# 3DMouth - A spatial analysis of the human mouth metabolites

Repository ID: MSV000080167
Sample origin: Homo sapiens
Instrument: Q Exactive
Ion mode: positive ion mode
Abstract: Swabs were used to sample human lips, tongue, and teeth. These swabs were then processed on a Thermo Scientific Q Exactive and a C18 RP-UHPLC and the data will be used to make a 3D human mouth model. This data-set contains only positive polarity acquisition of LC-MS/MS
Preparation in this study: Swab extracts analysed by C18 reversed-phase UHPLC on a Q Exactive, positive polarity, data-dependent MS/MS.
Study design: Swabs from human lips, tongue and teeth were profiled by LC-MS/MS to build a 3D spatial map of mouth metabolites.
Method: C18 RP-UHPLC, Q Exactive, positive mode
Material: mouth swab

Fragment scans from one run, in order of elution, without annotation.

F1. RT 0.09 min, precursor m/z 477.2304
| MZ | I |
| :-: | :-: |
| 155.0702 | 999 |
| 173.0834 | 280 |
| 217.1102 | 199 |
| 111.0457 | 150 |
| 389.1866 | 66 |
| 433.2150 | 55 |
| 129.0561 | 52 |
| 127.0765 | 45 |
| 83.0502 | 39 |
| 156.0749 | 39 |
| 261.1370 | 36 |
| 212.8919 | 32 |
| 410.3887 | 31 |
| 111.0390 | 29 |

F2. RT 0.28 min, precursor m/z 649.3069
| MZ | I |
| :-: | :-: |
| 155.0702 | 999 |
| 111.0454 | 222 |
| 217.1087 | 144 |
| 173.0824 | 113 |
| 649.3145 | 77 |
| 487.5624 | 68 |
| 210.1757 | 61 |
| 164.9464 | 55 |

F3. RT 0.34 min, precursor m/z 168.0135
| MZ | I |
| :-: | :-: |
| 144.9975 | 999 |
| 130.9819 | 613 |
| 84.9602 | 380 |
| 116.9664 | 171 |
| 163.9793 | 130 |
| 119.9511 | 126 |
| 146.9933 | 122 |
| 102.9718 | 116 |
| 146.0000 | 114 |
| 120.9825 | 66 |
| 83.9312 | 63 |
| 105.9632 | 62 |
| 132.9603 | 55 |
| 102.9496 | 39 |

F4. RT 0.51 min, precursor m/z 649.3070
| MZ | I |
| :-: | :-: |
| 155.0723 | 999 |
| 217.1104 | 306 |
| 173.0835 | 229 |
| 649.3150 | 227 |
| 111.0452 | 86 |
| 639.0262 | 71 |
| 156.0747 | 58 |
| 216.2485 | 46 |
| 111.8560 | 45 |

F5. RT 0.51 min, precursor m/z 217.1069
| MZ | I |
| :-: | :-: |
| 155.0702 | 999 |
| 217.1065 | 782 |
| 173.0808 | 732 |
| 111.0443 | 503 |
| 129.0547 | 235 |
| 83.0497 | 154 |
| 101.0601 | 106 |
| 156.0734 | 104 |
| 89.0602 | 99 |
| 174.0842 | 84 |
| 199.0965 | 81 |
| 127.0753 | 50 |
| 112.0477 | 37 |
| 87.0446 | 36 |

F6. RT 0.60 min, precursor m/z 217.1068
| MZ | I |
| :-: | :-: |
| 155.0702 | 999 |
| 217.1063 | 882 |
| 173.0808 | 697 |
| 111.0443 | 478 |
| 129.0547 | 249 |
| 83.0496 | 155 |
| 101.0601 | 133 |
| 156.0736 | 116 |
| 199.0963 | 96 |
| 89.0602 | 93 |
| 194.9435 | 91 |
| 174.0841 | 73 |
| 127.0753 | 52 |
| 85.0654 | 38 |

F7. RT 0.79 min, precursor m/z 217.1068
| MZ | I |
| :-: | :-: |
| 155.0702 | 999 |
| 217.1065 | 797 |
| 173.0808 | 729 |
| 111.0443 | 495 |
| 129.0547 | 198 |
| 194.9435 | 167 |
| 83.0497 | 153 |
| 101.0601 | 110 |
| 156.0736 | 101 |
| 89.0602 | 88 |
| 174.0842 | 80 |
| 199.0964 | 75 |
| 127.0755 | 53 |
| 89.0239 | 40 |

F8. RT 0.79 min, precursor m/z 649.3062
| MZ | I |
| :-: | :-: |
| 155.0701 | 999 |
| 173.0834 | 286 |
| 217.1094 | 123 |
| 605.2944 | 72 |
| 286.1204 | 68 |
| 192.9350 | 68 |
| 97.9618 | 64 |
| 210.1926 | 62 |
| 308.9764 | 61 |
| 248.8294 | 58 |
| 111.0456 | 54 |
| 87.8976 | 51 |

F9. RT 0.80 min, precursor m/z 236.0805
| MZ | I |
| :-: | :-: |
| 213.9224 | 999 |
| 236.0802 | 334 |
| 155.0723 | 252 |
| 201.9226 | 228 |
| 169.9328 | 224 |
| 203.9381 | 222 |
| 183.9120 | 173 |
| 163.0276 | 148 |
| 231.9340 | 148 |
| 173.0808 | 98 |
| 219.9327 | 86 |
| 214.0862 | 81 |
| 111.0455 | 78 |
| 214.9231 | 75 |

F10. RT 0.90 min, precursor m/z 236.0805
| MZ | I |
| :-: | :-: |
| 213.9225 | 999 |
| 236.0806 | 302 |
| 155.0702 | 263 |
| 201.9256 | 236 |
| 169.9328 | 212 |
| 183.9147 | 199 |
| 203.9381 | 199 |
| 231.9327 | 157 |
| 163.0298 | 126 |
| 214.0888 | 91 |
| 173.0833 | 89 |
| 219.9330 | 87 |
| 214.9267 | 76 |
| 111.0457 | 74 |

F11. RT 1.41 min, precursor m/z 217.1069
| MZ | I |
| :-: | :-: |
| 155.0702 | 999 |
| 217.1066 | 802 |
| 173.0807 | 752 |
| 111.0443 | 528 |
| 194.9433 | 261 |
| 129.0546 | 251 |
| 83.0496 | 148 |
| 101.0601 | 131 |
| 156.0738 | 102 |
| 199.0962 | 98 |
| 89.0602 | 91 |
| 174.0838 | 85 |
| 127.0754 | 50 |
| 87.0445 | 42 |

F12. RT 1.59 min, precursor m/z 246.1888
| MZ | I |
| :-: | :-: |
| 114.0915 | 999 |
| 246.1890 | 285 |
| 158.1175 | 216 |
| 115.0949 | 214 |
| 224.9270 | 94 |
| 159.1235 | 70 |
| 237.9120 | 62 |
| 118.0879 | 61 |
| 124.0882 | 56 |
| 226.8972 | 49 |
| 84.9604 | 30 |
| 208.8844 | 22 |

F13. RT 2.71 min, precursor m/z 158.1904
| MZ | I |
| :-: | :-: |
| 158.1903 | 999 |
| 128.9508 | 631 |
| 125.0026 | 581 |
| 146.9612 | 568 |
| 135.9453 | 346 |
| 153.9558 | 298 |
| 97.0080 | 239 |
| 106.9922 | 210 |
| 125.9610 | 188 |
| 90.9481 | 168 |
| 113.9639 | 132 |
| 107.9507 | 105 |
| 88.9690 | 101 |
| 131.9742 | 98 |

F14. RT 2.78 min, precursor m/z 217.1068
| MZ | I |
| :-: | :-: |
| 155.0701 | 999 |
| 173.0807 | 712 |
| 217.1066 | 711 |
| 111.0442 | 511 |
| 129.0546 | 211 |
| 83.0496 | 167 |
| 101.0601 | 125 |
| 156.0736 | 97 |
| 83.0860 | 90 |
| 116.1435 | 86 |
| 89.0602 | 81 |
| 199.0962 | 78 |
| 174.0840 | 77 |
| 194.9428 | 71 |

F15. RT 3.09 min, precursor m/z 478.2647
| MZ | I |
| :-: | :-: |
| 155.0701 | 999 |
| 433.2055 | 934 |
| 478.2628 | 451 |
| 173.0830 | 274 |
| 434.2177 | 265 |
| 389.1839 | 167 |
| 156.0756 | 90 |
| 217.1094 | 89 |
| 445.0053 | 53 |
| 388.8932 | 50 |
| 268.9644 | 48 |
| 113.9601 | 44 |

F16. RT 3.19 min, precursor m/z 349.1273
| MZ | I |
| :-: | :-: |
| 349.1266 | 999 |
| 173.0684 | 162 |
| 174.0719 | 19 |
| 199.0508 | 19 |
| 114.0930 | 12 |
| 155.0723 | 11 |

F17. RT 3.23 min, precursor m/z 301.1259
| MZ | I |
| :-: | :-: |
| 301.1257 | 999 |
| 155.0719 | 28 |
| 114.0925 | 24 |
| 194.9421 | 22 |
| 217.9597 | 21 |
| 202.1094 | 18 |
| 89.1099 | 16 |
| 186.1052 | 15 |
| 108.1213 | 14 |

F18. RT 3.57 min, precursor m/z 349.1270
| MZ | I |
| :-: | :-: |
| 349.1269 | 999 |
| 114.0915 | 215 |
| 155.0722 | 194 |
| 90.9783 | 169 |
| 173.0708 | 143 |
| 111.0452 | 65 |
| 173.0831 | 52 |
| 90.9726 | 49 |
| 217.1096 | 44 |
| 261.1388 | 36 |
| 232.9312 | 35 |
| 173.0580 | 34 |
| 158.1350 | 33 |
| 145.8867 | 33 |

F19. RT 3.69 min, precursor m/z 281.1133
| MZ | I |
| :-: | :-: |
| 219.0802 | 999 |
| 237.0910 | 390 |
| 89.0613 | 380 |
| 193.1005 | 348 |
| 107.0720 | 293 |
| 175.0529 | 185 |
| 220.0832 | 180 |
| 147.0570 | 66 |
| 95.0869 | 36 |
| 232.9320 | 36 |
| 250.9432 | 36 |
| 193.0628 | 35 |
| 81.0711 | 33 |
| 261.1252 | 33 |

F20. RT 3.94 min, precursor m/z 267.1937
| MZ | I |
| :-: | :-: |
| 267.1922 | 999 |
| 103.0766 | 139 |
| 136.0628 | 113 |
| 89.0608 | 69 |
| 81.0712 | 66 |
| 87.0452 | 62 |
| 201.8448 | 58 |
| 204.8220 | 54 |

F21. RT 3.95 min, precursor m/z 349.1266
| MZ | I |
| :-: | :-: |
| 349.1267 | 999 |
| 114.0915 | 298 |
| 155.0723 | 188 |
| 90.9781 | 182 |
| 173.0703 | 154 |
| 111.0455 | 84 |
| 173.0832 | 76 |
| 217.1100 | 58 |
| 240.9025 | 43 |
| 142.8664 | 41 |
| 82.1158 | 40 |
| 163.1930 | 37 |

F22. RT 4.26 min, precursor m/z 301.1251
| MZ | I |
| :-: | :-: |
| 301.1254 | 999 |
| 155.0718 | 30 |
| 186.2241 | 24 |
| 224.2409 | 20 |
| 299.3665 | 14 |
| 84.9606 | 13 |
| 123.0934 | 13 |
| 105.0518 | 12 |

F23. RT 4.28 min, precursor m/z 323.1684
| MZ | I |
| :-: | :-: |
| 217.1069 | 999 |
| 173.0808 | 584 |
| 155.0702 | 520 |
| 111.0443 | 302 |
| 218.1101 | 156 |
| 129.0552 | 96 |
| 261.1369 | 71 |
| 199.0994 | 63 |
| 156.0756 | 59 |
| 174.0868 | 52 |
| 101.0610 | 51 |
| 83.0505 | 47 |
| 89.0610 | 42 |

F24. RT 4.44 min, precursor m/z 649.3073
| MZ | I |
| :-: | :-: |
| 155.0702 | 999 |
| 217.1105 | 342 |
| 173.0833 | 244 |
| 156.0758 | 97 |
| 649.3107 | 95 |
| 111.0451 | 89 |
| 412.2409 | 57 |
| 107.8878 | 51 |
| 127.0765 | 50 |
| 180.1133 | 47 |
| 354.4020 | 46 |
| 296.7365 | 45 |

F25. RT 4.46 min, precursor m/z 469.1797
| MZ | I |
| :-: | :-: |
| 469.1769 | 999 |
| 451.1802 | 76 |
| 133.0660 | 73 |
| 452.1793 | 51 |
| 155.8839 | 48 |
| 222.1034 | 40 |

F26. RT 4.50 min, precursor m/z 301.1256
| MZ | I |
| :-: | :-: |
| 301.1253 | 999 |
| 155.0724 | 64 |
| 84.9610 | 23 |
| 239.0957 | 21 |
| 227.1351 | 19 |
| 254.2861 | 17 |
| 85.8676 | 13 |

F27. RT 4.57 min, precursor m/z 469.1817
| MZ | I |
| :-: | :-: |
| 469.1806 | 999 |
| 133.0647 | 613 |
| 319.1153 | 215 |
| 451.1793 | 44 |
| 134.0693 | 27 |
| 140.0695 | 26 |
| 304.1048 | 24 |
| 95.8720 | 23 |
| 93.8989 | 22 |
| 267.8557 | 22 |
| 214.0032 | 21 |
| 107.9039 | 19 |

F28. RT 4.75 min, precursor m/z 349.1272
| MZ | I |
| :-: | :-: |
| 349.1266 | 999 |
| 114.0916 | 291 |
| 90.9772 | 259 |
| 155.0724 | 170 |
| 173.0702 | 146 |
| 217.1084 | 106 |
| 173.0829 | 68 |
| 111.0453 | 52 |
| 90.9733 | 47 |
| 282.9088 | 46 |
| 134.0527 | 40 |
| 151.0904 | 35 |
| 155.0604 | 34 |

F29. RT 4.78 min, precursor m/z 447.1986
| MZ | I |
| :-: | :-: |
| 133.0649 | 999 |
| 134.0682 | 134 |
| 155.0724 | 122 |
| 119.0872 | 63 |
| 447.1944 | 50 |
| 129.0559 | 41 |
| 123.0820 | 27 |
| 279.1264 | 27 |
| 173.0826 | 25 |
| 105.0708 | 24 |
| 111.0452 | 22 |

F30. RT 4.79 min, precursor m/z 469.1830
| MZ | I |
| :-: | :-: |
| 469.1771 | 999 |
| 133.0656 | 39 |
| 239.0944 | 38 |
| 150.9308 | 34 |
| 357.4412 | 32 |
| 326.8892 | 30 |

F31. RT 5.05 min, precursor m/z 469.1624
| MZ | I |
| :-: | :-: |
| 469.1656 | 999 |
| 133.0659 | 115 |
| 417.4889 | 63 |
| 176.9371 | 56 |

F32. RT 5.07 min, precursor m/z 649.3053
| MZ | I |
| :-: | :-: |
| 155.0701 | 999 |
| 217.1099 | 231 |
| 173.0833 | 180 |
| 111.0454 | 137 |
| 547.2714 | 43 |
| 463.8368 | 40 |
| 83.0502 | 39 |
| 156.0746 | 37 |
| 75.9190 | 36 |

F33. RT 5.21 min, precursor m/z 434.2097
| MZ | I |
| :-: | :-: |
| 155.0702 | 999 |
| 173.0808 | 210 |
| 156.0736 | 184 |
| 111.0443 | 149 |
| 217.1069 | 139 |
| 434.2100 | 130 |
| 83.0497 | 75 |
| 389.1801 | 67 |
| 129.0547 | 54 |
| 127.0754 | 45 |
| 174.0841 | 35 |
| 218.1104 | 34 |
| 390.1832 | 30 |
| 101.0601 | 23 |

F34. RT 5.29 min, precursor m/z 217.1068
| MZ | I |
| :-: | :-: |
| 155.0701 | 999 |
| 173.0807 | 738 |
| 217.1066 | 708 |
| 111.0443 | 510 |
| 129.0547 | 228 |
| 83.0497 | 140 |
| 101.0600 | 124 |
| 156.0736 | 102 |
| 174.0843 | 87 |
| 89.0602 | 87 |
| 199.0966 | 73 |
| 127.0754 | 63 |
| 85.0652 | 43 |
| 112.0476 | 39 |

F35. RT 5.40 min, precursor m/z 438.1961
| MZ | I |
| :-: | :-: |
| 438.1964 | 999 |
| 303.1198 | 29 |
| 304.1293 | 11 |

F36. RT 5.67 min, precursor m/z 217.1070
| MZ | I |
| :-: | :-: |
| 155.0701 | 999 |
| 173.0807 | 699 |
| 217.1066 | 679 |
| 111.0443 | 517 |
| 129.0547 | 237 |
| 83.0497 | 148 |
| 101.0601 | 107 |
| 156.0736 | 99 |
| 89.0601 | 92 |
| 174.0842 | 91 |
| 199.0959 | 72 |
| 127.0753 | 48 |
| 87.0447 | 39 |
| 172.1333 | 39 |

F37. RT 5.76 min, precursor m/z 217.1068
| MZ | I |
| :-: | :-: |
| 155.0701 | 999 |
| 173.0807 | 702 |
| 217.1066 | 678 |
| 111.0443 | 516 |
| 129.0547 | 243 |
| 83.0497 | 159 |
| 101.0601 | 124 |
| 89.0601 | 108 |
| 156.0734 | 105 |
| 199.0963 | 95 |
| 174.0841 | 72 |
| 127.0756 | 59 |
| 85.0654 | 42 |
| 112.0476 | 41 |

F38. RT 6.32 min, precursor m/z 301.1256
| MZ | I |
| :-: | :-: |
| 301.1253 | 999 |
| 155.0714 | 48 |
| 83.0867 | 20 |
| 81.0713 | 19 |
| 109.1021 | 17 |
| 187.2255 | 17 |
| 214.1829 | 16 |
| 95.0868 | 16 |
| 208.0278 | 16 |
| 88.0766 | 15 |
| 84.9609 | 14 |
| 77.0758 | 13 |

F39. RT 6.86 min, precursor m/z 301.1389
| MZ | I |
| :-: | :-: |
| 81.0709 | 999 |
| 155.0718 | 959 |
| 95.0866 | 929 |
| 109.1024 | 866 |
| 89.0607 | 735 |
| 284.2988 | 718 |
| 271.0883 | 699 |
| 88.0772 | 674 |
| 97.1025 | 665 |
| 83.0867 | 637 |
| 107.0870 | 633 |
| 239.0996 | 620 |
| 173.1345 | 595 |
| 80.0673 | 538 |

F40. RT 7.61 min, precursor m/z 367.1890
| MZ | I |
| :-: | :-: |
| 321.1630 | 999 |
| 189.0056 | 762 |
| 303.1468 | 638 |
| 173.0107 | 610 |
| 174.9924 | 547 |
| 116.9721 | 459 |
| 339.1736 | 446 |
| 177.0081 | 426 |
| 158.9951 | 323 |
| 305.1475 | 299 |
| 323.1521 | 296 |
| 191.0240 | 248 |
| 151.0869 | 247 |
| 322.1660 | 221 |

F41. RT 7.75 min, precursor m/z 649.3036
| MZ | I |
| :-: | :-: |
| 155.0702 | 999 |
| 217.1102 | 347 |
| 173.0832 | 215 |
| 111.0455 | 136 |
| 605.2857 | 54 |
| 156.0742 | 53 |
| 383.0188 | 41 |
| 160.2009 | 38 |
| 228.2339 | 37 |
| 121.0466 | 35 |
| 196.2096 | 35 |
| 83.0506 | 34 |
| 193.9859 | 33 |

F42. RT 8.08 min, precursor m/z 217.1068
| MZ | I |
| :-: | :-: |
| 155.0702 | 999 |
| 173.0808 | 641 |
| 217.1066 | 596 |
| 111.0443 | 455 |
| 129.0547 | 197 |
| 83.0497 | 141 |
| 156.0733 | 113 |
| 101.0600 | 107 |
| 172.1331 | 105 |
| 174.0843 | 92 |
| 89.0602 | 84 |
| 199.0963 | 81 |
| 127.0755 | 45 |
| 126.1277 | 42 |

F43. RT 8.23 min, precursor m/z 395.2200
| MZ | I |
| :-: | :-: |
| 331.1773 | 999 |
| 189.0056 | 990 |
| 174.9924 | 872 |
| 349.1879 | 830 |
| 173.0107 | 661 |
| 177.0080 | 546 |
| 116.9734 | 424 |
| 333.1730 | 342 |
| 158.9950 | 338 |
| 203.0210 | 317 |
| 351.1836 | 306 |
| 367.1985 | 289 |
| 191.0037 | 274 |
| 145.0156 | 264 |

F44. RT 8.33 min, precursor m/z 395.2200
| MZ | I |
| :-: | :-: |
| 189.0056 | 999 |
| 331.1776 | 997 |
| 349.1879 | 932 |
| 174.9902 | 906 |
| 173.0107 | 696 |
| 177.0080 | 591 |
| 116.9735 | 447 |
| 158.9950 | 377 |
| 203.0210 | 328 |
| 191.0039 | 305 |
| 333.1729 | 301 |
| 367.1983 | 295 |
| 191.0239 | 284 |
| 351.1836 | 282 |

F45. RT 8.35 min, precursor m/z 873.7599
| MZ | I |
| :-: | :-: |
| 200.2372 | 999 |
| 270.3153 | 161 |
| 201.2405 | 130 |
| 271.3192 | 22 |

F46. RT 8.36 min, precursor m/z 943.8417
| MZ | I |
| :-: | :-: |
| 270.3152 | 999 |
| 200.2371 | 233 |
| 271.3184 | 186 |
| 201.2406 | 38 |

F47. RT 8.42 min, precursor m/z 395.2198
| MZ | I |
| :-: | :-: |
| 331.1773 | 999 |
| 189.0057 | 887 |
| 349.1883 | 883 |
| 174.9924 | 841 |
| 173.0107 | 556 |
| 177.0081 | 459 |
| 367.1985 | 337 |
| 116.9722 | 332 |
| 158.9952 | 317 |
| 351.1832 | 316 |
| 203.0213 | 309 |
| 333.1734 | 295 |
| 350.1917 | 261 |
| 145.0177 | 247 |

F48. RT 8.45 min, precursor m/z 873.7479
| MZ | I |
| :-: | :-: |
| 200.2371 | 999 |
| 270.3151 | 189 |
| 201.2438 | 117 |
| 271.3229 | 28 |

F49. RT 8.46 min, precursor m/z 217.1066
| MZ | I |
| :-: | :-: |
| 155.0702 | 999 |
| 173.0808 | 765 |
| 217.1066 | 687 |
| 111.0443 | 505 |
| 129.0547 | 258 |
| 83.0497 | 162 |
| 172.1330 | 149 |
| 101.0601 | 127 |
| 156.0735 | 113 |
| 199.0961 | 85 |
| 174.0841 | 83 |
| 89.0602 | 78 |
| 126.1279 | 72 |
| 127.0756 | 57 |

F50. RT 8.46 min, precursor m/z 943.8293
| MZ | I |
| :-: | :-: |
| 270.3152 | 999 |
| 200.2372 | 250 |
| 271.3188 | 193 |
| 309.2835 | 31 |
| 201.2431 | 28 |

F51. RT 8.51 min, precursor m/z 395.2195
| MZ | I |
| :-: | :-: |
| 331.1777 | 999 |
| 189.0058 | 968 |
| 349.1884 | 912 |
| 174.9922 | 801 |
| 173.0108 | 655 |
| 177.0079 | 566 |
| 333.1737 | 411 |
| 116.9722 | 405 |
| 367.1990 | 401 |
| 351.1840 | 360 |
| 158.9948 | 342 |
| 191.0037 | 289 |
| 203.0211 | 262 |
| 185.0107 | 254 |

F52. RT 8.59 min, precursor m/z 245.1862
| MZ | I |
| :-: | :-: |
| 114.0916 | 999 |
| 245.1858 | 617 |
| 124.0871 | 453 |
| 198.2214 | 207 |
| 158.1175 | 190 |
| 235.8950 | 83 |
| 115.0950 | 74 |
| 199.2248 | 59 |
| 118.9674 | 59 |
| 230.8899 | 53 |
| 240.8747 | 41 |
| 128.1436 | 36 |
| 155.0703 | 35 |
| 212.8793 | 30 |

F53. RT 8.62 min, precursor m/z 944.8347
| MZ | I |
| :-: | :-: |
| 270.3153 | 999 |
| 271.3184 | 325 |
| 200.2372 | 232 |
| 103.0767 | 43 |
| 201.2432 | 41 |
| 309.2821 | 30 |
| 280.3024 | 20 |

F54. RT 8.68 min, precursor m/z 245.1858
| MZ | I |
| :-: | :-: |
| 114.0916 | 999 |
| 245.1858 | 641 |
| 124.0870 | 579 |
| 158.1174 | 239 |
| 198.2215 | 225 |
| 235.8952 | 115 |
| 118.9677 | 85 |
| 199.2245 | 81 |
| 115.0949 | 68 |
| 240.8744 | 63 |
| 230.8900 | 62 |
| 212.8791 | 41 |
| 128.1433 | 40 |
| 155.0706 | 30 |

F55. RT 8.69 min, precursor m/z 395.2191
| MZ | I |
| :-: | :-: |
| 331.1774 | 999 |
| 349.1881 | 970 |
| 189.0055 | 953 |
| 174.9924 | 873 |
| 173.0132 | 635 |
| 177.0056 | 551 |
| 116.9723 | 493 |
| 367.1989 | 406 |
| 351.1842 | 374 |
| 203.0209 | 352 |
| 158.9973 | 313 |
| 333.1803 | 312 |
| 191.0038 | 293 |
| 313.1664 | 282 |

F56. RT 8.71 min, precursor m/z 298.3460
| MZ | I |
| :-: | :-: |
| 298.3459 | 999 |
| 186.2215 | 215 |
| 187.2249 | 32 |
| 102.1281 | 21 |
| 85.1017 | 7 |
| 214.2519 | 6 |
| 123.0918 | 6 |
| 97.1014 | 6 |
| 102.0918 | 6 |
| 184.2062 | 5 |

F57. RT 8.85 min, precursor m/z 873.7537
| MZ | I |
| :-: | :-: |
| 200.2372 | 999 |
| 270.3153 | 154 |
| 201.2405 | 144 |
| 271.3232 | 31 |
| 200.2119 | 30 |
| 103.0770 | 22 |

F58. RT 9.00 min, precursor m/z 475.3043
| MZ | I |
| :-: | :-: |
| 200.2371 | 999 |
| 363.1716 | 512 |
| 251.0464 | 431 |
| 307.1087 | 401 |
| 155.0701 | 217 |
| 201.2405 | 157 |
| 433.2063 | 154 |
| 364.1755 | 127 |
| 90.9771 | 120 |
| 419.2341 | 90 |
| 252.0499 | 80 |
| 308.1180 | 73 |
| 173.0833 | 65 |
| 420.2451 | 51 |

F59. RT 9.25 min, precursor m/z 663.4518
| MZ | I |
| :-: | :-: |
| 495.2654 | 999 |
| 439.2028 | 679 |
| 551.3289 | 544 |
| 383.1396 | 449 |
| 496.2683 | 425 |
| 607.3896 | 263 |
| 440.2069 | 245 |
| 327.0843 | 214 |
| 552.3314 | 204 |
| 663.4426 | 170 |
| 608.3944 | 164 |
| 384.1515 | 118 |
| 553.3483 | 31 |
| 89.0608 | 28 |

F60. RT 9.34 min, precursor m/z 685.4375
| MZ | I |
| :-: | :-: |
| 270.3154 | 999 |
| 685.4340 | 556 |
| 271.3185 | 194 |
| 89.0610 | 26 |
| 200.2396 | 21 |
| 103.0765 | 21 |

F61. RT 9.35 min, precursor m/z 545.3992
| MZ | I |
| :-: | :-: |
| 200.2371 | 999 |
| 201.2436 | 138 |
| 270.3154 | 133 |
| 271.3234 | 37 |
| 85.0773 | 28 |

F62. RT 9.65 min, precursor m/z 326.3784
| MZ | I |
| :-: | :-: |
| 326.3773 | 999 |
| 90.9771 | 493 |
| 151.0865 | 366 |
| 214.2537 | 117 |
| 158.9664 | 72 |
| 110.0728 | 45 |
| 89.0610 | 44 |
| 261.8979 | 38 |
| 215.2590 | 25 |
| 152.0916 | 24 |
| 123.0928 | 23 |
| 103.0769 | 23 |
| 133.0867 | 22 |
| 102.1287 | 21 |

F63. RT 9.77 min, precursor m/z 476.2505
| MZ | I |
| :-: | :-: |
| 200.2372 | 999 |
| 155.0702 | 346 |
| 433.2069 | 318 |
| 98.9845 | 278 |
| 201.2404 | 204 |
| 173.0808 | 110 |
| 217.1102 | 82 |
| 434.2177 | 59 |
| 156.0754 | 54 |
| 389.1862 | 29 |
| 130.1600 | 29 |
| 85.0772 | 27 |
| 111.0454 | 21 |

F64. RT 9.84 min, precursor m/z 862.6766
| MZ | I |
| :-: | :-: |
| 200.2371 | 999 |
| 103.0757 | 222 |
| 201.2408 | 115 |
| 147.1036 | 53 |
| 89.0610 | 41 |

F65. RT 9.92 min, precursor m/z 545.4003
| MZ | I |
| :-: | :-: |
| 200.2371 | 999 |
| 270.3153 | 148 |
| 201.2406 | 139 |
| 271.3192 | 42 |
| 112.0871 | 32 |
| 114.1042 | 31 |
| 116.1450 | 26 |

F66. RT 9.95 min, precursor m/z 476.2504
| MZ | I |
| :-: | :-: |
| 200.2372 | 999 |
| 155.0702 | 240 |
| 201.2404 | 227 |
| 433.2063 | 196 |
| 173.0832 | 54 |
| 434.2195 | 41 |
| 217.1103 | 38 |
| 98.9854 | 30 |
| 130.1601 | 29 |

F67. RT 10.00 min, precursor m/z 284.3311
| MZ | I |
| :-: | :-: |
| 284.3306 | 999 |
| 186.2215 | 234 |
| 233.8994 | 65 |
| 261.8946 | 56 |
| 187.2251 | 38 |
| 99.0807 | 37 |
| 116.9721 | 26 |
| 238.8790 | 25 |
| 102.1292 | 22 |
| 172.2085 | 17 |
| 251.9142 | 15 |
| 256.8932 | 15 |
| 202.1115 | 14 |
| 228.8972 | 13 |

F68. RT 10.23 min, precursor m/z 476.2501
| MZ | I |
| :-: | :-: |
| 200.2371 | 999 |
| 155.0703 | 243 |
| 201.2405 | 234 |
| 433.2075 | 229 |
| 173.0831 | 68 |
| 434.2184 | 66 |
| 217.1102 | 56 |
| 130.1605 | 46 |
| 116.1448 | 42 |
| 111.0453 | 22 |
| 389.1875 | 21 |

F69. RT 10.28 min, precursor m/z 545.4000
| MZ | I |
| :-: | :-: |
| 200.2372 | 999 |
| 270.3151 | 157 |
| 201.2405 | 151 |
| 114.1041 | 42 |
| 200.2115 | 32 |
| 271.3239 | 27 |
| 112.0886 | 27 |
| 116.1449 | 25 |

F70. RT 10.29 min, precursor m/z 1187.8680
| MZ | I |
| :-: | :-: |
| 1187.8756 | 999 |
| 103.0757 | 599 |
| 147.1017 | 163 |
| 89.0604 | 38 |
| 1080.6975 | 30 |
| 104.0800 | 30 |
| 95.0169 | 29 |
| 147.0491 | 28 |
| 920.5073 | 28 |
| 564.4475 | 27 |
| 91.0092 | 20 |

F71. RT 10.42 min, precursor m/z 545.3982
| MZ | I |
| :-: | :-: |
| 200.2372 | 999 |
| 270.3151 | 161 |
| 201.2406 | 156 |
| 200.2115 | 34 |
| 271.3233 | 33 |
| 114.1044 | 26 |
| 112.0882 | 26 |
| 85.0773 | 23 |

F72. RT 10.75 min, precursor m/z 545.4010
| MZ | I |
| :-: | :-: |
| 200.2371 | 999 |
| 201.2405 | 158 |
| 270.3152 | 132 |
| 271.3186 | 28 |
| 116.1451 | 21 |

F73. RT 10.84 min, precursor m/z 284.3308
| MZ | I |
| :-: | :-: |
| 284.3306 | 999 |
| 186.2215 | 263 |
| 233.8993 | 64 |
| 261.8946 | 54 |
| 187.2248 | 42 |
| 116.9721 | 36 |
| 238.8783 | 32 |
| 99.0808 | 31 |
| 102.1282 | 21 |
| 251.9100 | 18 |
| 172.2057 | 15 |
| 256.8895 | 15 |
| 228.8940 | 13 |
| 234.8999 | 12 |

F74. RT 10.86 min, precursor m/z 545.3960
| MZ | I |
| :-: | :-: |
| 200.2371 | 999 |
| 270.3150 | 170 |
| 201.2406 | 149 |
| 271.3184 | 38 |
| 90.9781 | 33 |
| 116.1451 | 27 |

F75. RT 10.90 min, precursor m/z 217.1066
| MZ | I |
| :-: | :-: |
| 155.0701 | 999 |
| 173.0807 | 790 |
| 217.1064 | 699 |
| 111.0443 | 529 |
| 129.0547 | 217 |
| 117.9597 | 191 |
| 83.0497 | 177 |
| 101.0601 | 131 |
| 172.1329 | 110 |
| 153.9368 | 107 |
| 135.9701 | 98 |
| 156.0736 | 91 |
| 89.0602 | 88 |
| 174.0841 | 86 |

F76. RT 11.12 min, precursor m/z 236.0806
| MZ | I |
| :-: | :-: |
| 213.9223 | 999 |
| 236.0801 | 461 |
| 155.0700 | 325 |
| 169.9351 | 225 |
| 201.9222 | 211 |
| 203.9380 | 191 |
| 183.9147 | 174 |
| 231.9332 | 171 |
| 163.0276 | 152 |
| 214.0853 | 112 |
| 219.9330 | 102 |
| 173.0809 | 96 |
| 111.0455 | 83 |
| 214.9256 | 76 |

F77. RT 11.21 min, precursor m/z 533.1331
| MZ | I |
| :-: | :-: |
| 533.1315 | 999 |
| 377.0886 | 849 |
| 179.0001 | 534 |
| 271.0258 | 489 |
| 289.0421 | 427 |
| 267.0570 | 272 |
| 315.0571 | 227 |
| 378.0980 | 99 |
| 245.0502 | 95 |
| 155.0718 | 89 |
| 505.1455 | 76 |
| 379.0977 | 72 |
| 290.0449 | 58 |
| 481.4954 | 57 |

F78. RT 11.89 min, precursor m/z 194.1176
| MZ | I |
| :-: | :-: |
| 194.1207 | 999 |
| 135.0461 | 515 |
| 170.9758 | 129 |
| 142.9803 | 82 |
| 136.0495 | 61 |
| 141.9725 | 50 |
| 89.0614 | 48 |
| 188.9277 | 46 |
| 149.9637 | 45 |
| 107.0509 | 40 |
| 183.9151 | 28 |
| 113.9654 | 27 |
| 172.9798 | 26 |
| 155.9774 | 24 |

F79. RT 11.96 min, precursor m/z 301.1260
| MZ | I |
| :-: | :-: |
| 301.1256 | 999 |
| 251.8849 | 196 |
| 224.9014 | 144 |
| 254.8529 | 139 |
| 213.9095 | 55 |
| 256.8544 | 46 |
| 267.8981 | 44 |
| 269.8533 | 44 |
| 155.0714 | 43 |
| 272.8621 | 40 |
| 278.8762 | 40 |
| 235.8716 | 39 |
| 206.8896 | 38 |
| 84.9613 | 33 |
